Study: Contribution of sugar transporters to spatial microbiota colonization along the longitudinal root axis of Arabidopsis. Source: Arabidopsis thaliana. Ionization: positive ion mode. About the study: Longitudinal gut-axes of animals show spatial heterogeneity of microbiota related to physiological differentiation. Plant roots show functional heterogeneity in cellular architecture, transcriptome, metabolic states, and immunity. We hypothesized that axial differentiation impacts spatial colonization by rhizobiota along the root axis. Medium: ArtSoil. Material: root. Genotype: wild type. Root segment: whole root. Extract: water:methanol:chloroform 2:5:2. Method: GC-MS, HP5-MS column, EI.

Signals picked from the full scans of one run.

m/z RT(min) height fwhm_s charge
261.252 23.74 1.0e4 3 1
187.144 23.74 9.5e3 2 -
137.129 23.74 9.3e3 2 -
214.166 23.74 9.2e3 2 -
229.191 23.74 8.6e3 2 1
228.183 23.74 7.4e3 2 -
92.058 23.74 7.2e3 2 -
367.330 23.74 7.0e3 2 -
118.074 23.74 6.7e3 2 -
241.190 23.74 6.4e3 2 -
200.151 23.74 6.3e3 2 -
125.130 23.74 6.3e3 2 1
197.128 23.74 6.2e3 2 -
395.360 23.74 6.1e3 2 -
234.229 23.74 5.9e3 2 -
231.206 23.74 5.7e3 2 1
151.145 23.74 5.5e3 2 1
345.254 23.74 5.1e3 2 1
302.291 23.74 5.1e3 2 -
128.059 23.74 5.0e3 2 -
205.191 23.74 4.4e3 2 1
233.221 23.74 4.4e3 2 -
142.075 23.74 4.2e3 2 -
253.190 23.74 4.2e3 2 -
196.123 23.74 4.1e3 2 -
207.206 23.74 4.1e3 2 1
221.222 23.74 4.0e3 2 -
370.353 23.74 3.7e3 2 1
219.205 23.74 3.6e3 2 1
301.284 23.74 3.6e3 2 -
186.135 23.74 3.6e3 2 -
343.030 23.74 3.4e3 7 -
257.218 23.74 3.3e3 2 -
254.196 23.74 2.9e3 2 -
104.060 23.74 2.7e3 2 -
117.068 23.74 2.1e4 2 -
71.084 23.74 2.0e4 2 -
85.099 23.74 1.6e4 2 1
189.160 23.74 1.4e4 2 1
177.160 23.74 1.4e4 2 1
355.329 23.74 1.4e4 2 -
111.115 23.74 1.3e4 2 1
132.089 23.74 1.2e4 2 -
106.074 23.74 1.2e4 2 -
134.105 23.74 1.1e4 2 -
185.129 23.74 1.1e4 2 -
247.237 23.74 1.1e4 2 1
329.314 23.74 1.1e4 2 1
162.135 23.74 1.0e4 2 -
259.237 23.74 1.0e4 2 1
108.090 23.74 1.0e4 2 -
144.090 23.74 1.0e4 2 -
261.254 23.74 9.9e3 1 1
245.222 23.74 9.6e3 2 1
368.336 23.74 9.3e3 2 1
174.136 23.74 9.1e3 2 -
303.298 23.74 9.1e3 2 1
158.105 23.74 8.4e3 2 -
191.176 23.74 7.9e3 2 1
115.053 23.74 7.7e3 2 -
227.175 23.74 7.5e3 2 -
287.268 23.74 7.4e3 2 -
273.252 23.74 7.3e3 2 -
274.260 23.74 7.1e3 2 -
94.074 23.74 7.1e3 2 -
136.120 23.74 6.6e3 2 -
283.237 23.74 6.4e3 2 -
288.275 23.74 6.0e3 2 -
169.100 23.74 6.0e3 2 -
172.120 23.74 5.5e3 2 -
61.009 23.74 5.3e3 3 -
181.100 23.74 4.8e3 2 -
156.089 23.74 4.6e3 2 -
165.161 23.74 4.3e3 2 -
183.114 23.74 4.2e3 2 -
80.056 23.74 4.1e3 3 -
216.180 23.74 4.1e3 2 -
291.208 23.74 4.0e3 2 -
103.053 23.74 4.0e3 3 -
341.312 23.74 4.0e3 2 -
235.237 23.74 3.8e3 2 1
116.060 23.74 3.8e3 2 -
101.040 23.74 3.7e3 2 -
353.314 23.74 3.7e3 2 -
182.107 23.74 3.6e3 2 -
195.113 23.74 3.4e3 2 -
141.069 23.74 3.3e3 3 -
211.144 23.74 3.3e3 2 -
139.146 23.74 3.1e3 2 -
289.280 23.74 2.9e3 2 1
485.406 23.74 2.8e3 2 -
403.035 23.74 2.8e3 23 -
242.195 23.74 2.8e3 2 -
342.321 23.74 2.7e3 2 -
188.149 23.74 2.7e3 2 -
179.176 23.75 3.1e3 2 -
192.992 23.75 4.2e3 8 -
197.074 23.75 3.6e3 115 -
156.004 23.76 3.3e3 120 -
346.080 23.76 3.2e3 6 -
415.030 23.76 3.1e3 28 -
329.027 23.77 2.9e3 8 -
328.022 23.79 2.8e3 3 -
255.015 23.81 3.1e3 3 -
215.176 23.83 3.2e3 2 -
215.175 23.83 3.2e3 3 -
217.089 23.86 3.6e3 1 -
217.093 23.89 3.7e3 2 -
329.026 23.89 2.8e3 6 -
192.989 23.91 4.2e3 2 -
217.091 23.94 3.3e3 3 -
217.093 23.97 3.6e3 5 -
328.029 23.98 3.1e3 5 -
192.991 23.99 4.4e3 5 -
343.028 23.99 3.5e3 5 -
197.074 24.00 3.0e3 76 -
329.027 24.01 2.8e3 8 -
343.029 24.03 3.2e3 1 -
356.065 24.04 3.1e3 35 -
328.024 24.05 3.1e3 2 -
327.027 24.05 8.6e3 3 -
329.029 24.05 3.2e3 2 -
217.091 24.06 2.8e3 2 -
327.021 24.07 8.7e3 6 1
343.027 24.07 3.7e3 12 -
329.027 24.10 2.9e3 2 1
328.024 24.10 2.8e3 2 -
217.095 24.11 3.5e3 2 -
192.993 24.12 4.0e3 8 -
328.027 24.12 3.0e3 4 -
217.091 24.12 2.9e3 2 -
327.020 24.17 7.6e3 2 -
217.095 24.17 3.3e3 3 -
176.983 24.18 3.2e3 34 -
329.029 24.18 3.1e3 6 1
327.024 24.19 9.0e3 3 -
217.094 24.19 3.2e3 3 -
328.025 24.22 2.8e3 3 -
484.403 24.23 3.1e3 3 -
217.099 24.24 4.2e3 2 -
118.996 24.26 3.2e3 50 -
327.022 24.28 8.4e3 7 -
343.033 24.28 3.3e3 2 -
328.024 24.29 3.1e3 4 -
329.027 24.30 2.7e3 3 1
192.992 24.33 4.3e3 18 -
217.091 24.33 2.8e3 3 -
327.026 24.34 8.7e3 2 -
149.053 24.36 4.5e3 2 -
328.023 24.36 2.7e3 2 -
343.024 24.40 3.8e3 2 -
327.021 24.42 8.3e3 8 1
324.983 24.46 4.4e3 26 -
328.028 24.47 3.0e3 4 -
343.028 24.48 3.8e3 5 -
431.080 24.48 6.1e3 4 1
438.197 24.48 7.0e3 3 -
271.113 24.48 6.3e3 4 1
191.087 24.48 4.7e3 4 -
504.101 24.48 3.5e3 4 -
400.984 24.48 2.8e3 6 1
149.050 24.49 6.8e3 50 -
129.069 24.49 5.7e3 4 -
207.157 24.49 3.1e3 48 -
319.151 24.49 3.1e3 4 1
355.064 24.49 2.1e4 4 1
217.102 24.49 1.9e4 4 1
221.081 24.49 1.6e4 3 1
430.082 24.49 8.5e3 4 -
169.065 24.49 8.4e3 3 1
415.030 24.49 4.5e3 17 -
439.195 24.49 3.6e3 3 -
369.115 24.49 2.8e3 3 -
429.082 24.49 1.8e4 5 -
437.195 24.49 1.6e4 3 -
204.096 24.49 1.3e4 4 -
503.099 24.49 6.7e3 4 -
451.209 24.49 5.8e3 3 1
243.118 24.49 4.8e3 3 -
295.098 24.49 4.4e3 3 -
205.097 24.49 3.7e3 4 -
329.028 24.50 2.8e3 24 -
326.962 24.50 5.2e3 2 -
343.023 24.51 4.3e3 4 -
225.039 24.51 3.4e3 14 -
192.991 24.51 4.1e3 3 -
403.036 24.52 2.8e3 42 -
329.023 24.52 2.7e3 5 -
326.962 24.54 4.1e3 1 -
343.029 24.55 3.9e3 9 -
255.013 24.56 3.4e3 82 -
327.024 24.59 8.5e3 5 -
321.116 24.63 2.4e4 3 1
362.162 24.63 5.4e3 3 -
271.113 24.63 4.4e3 3 1
131.034 24.63 4.1e3 70 -
451.204 24.63 3.9e3 3 -
218.099 24.63 3.7e3 4 -
217.094 24.64 1.3e4 4 -
450.203 24.64 7.8e3 3 -
169.065 24.64 5.9e3 3 1
129.034 24.64 3.1e3 4 -
243.118 24.64 5.4e3 3 1
328.024 24.64 3.1e3 5 -
327.022 24.68 8.4e3 10 -
343.026 24.73 3.3e3 2 -
328.029 24.73 3.1e3 6 -
236.082 24.74 4.7e3 2 -
488.360 24.74 6.0e3 2 1
179.085 24.74 4.2e3 3 1
192.991 24.74 4.1e3 6 -
219.081 24.75 4.1e3 3 -
238.096 24.75 3.5e3 3 -
217.092 24.77 3.8e3 1 -
326.962 24.78 4.7e3 3 -
327.027 24.79 8.4e3 3 -
217.096 24.79 4.1e3 13 -
343.029 24.81 3.4e3 9 -
204.096 24.83 3.0e3 26 -
327.022 24.84 8.5e3 12 -
328.025 24.89 3.1e3 3 -
324.982 24.93 4.1e3 56 -
192.992 24.95 4.0e3 13 -
207.157 25.00 2.8e3 9 -
343.030 25.02 3.2e3 6 -
217.095 25.02 3.4e3 8 -
385.306 25.03 3.0e3 6 -
327.023 25.05 8.3e3 5 -
129.069 25.06 6.6e3 8 -
328.022 25.07 2.9e3 3 -
343.028 25.08 3.4e3 10 -
329.027 25.09 2.7e3 9 -
192.992 25.12 4.0e3 4 -
217.090 25.16 2.7e3 2 -
327.022 25.18 8.7e3 29 -
192.989 25.18 4.1e3 1 -
192.993 25.19 4.0e3 4 -
217.094 25.19 2.8e3 6 -
329.029 25.23 2.8e3 3 -
343.034 25.24 2.8e3 1 -
217.092 25.24 2.8e3 8 -
343.028 25.29 3.4e3 3 -
207.156 25.32 2.8e3 18 -
192.991 25.33 4.4e3 9 -
328.028 25.40 3.1e3 3 -
343.028 25.43 3.1e3 4 -
192.990 25.45 4.1e3 8 -
343.030 25.45 3.2e3 2 -
327.020 25.56 7.4e3 2 -
328.028 25.58 2.7e3 3 -
343.026 25.59 3.4e3 8 -
327.018 25.60 8.0e3 1 1
222.081 25.61 2.8e3 4 -
355.063 25.61 1.5e4 6 1
221.080 25.61 9.8e3 4 -
295.097 25.61 3.1e3 4 1
156.004 25.61 2.9e3 26 -
503.098 25.62 5.1e3 5 -
431.080 25.62 4.1e3 7 -
329.027 25.62 2.7e3 11 -
328.027 25.64 2.9e3 8 -
217.093 25.66 2.8e3 11 -
327.021 25.67 8.4e3 4 -
343.028 25.69 3.4e3 4 -
647.412 25.69 9.8e3 3 1
327.027 25.70 8.1e3 1 -
316.194 25.70 4.5e3 3 2
662.436 25.70 5.1e3 4 1
217.094 25.73 2.7e3 5 -
327.027 25.77 8.0e3 2 1
328.021 25.79 2.8e3 2 -
343.028 25.81 3.2e3 5 -
343.032 25.81 3.0e3 5 -
328.023 25.84 2.8e3 5 -
217.094 25.90 2.8e3 1 -
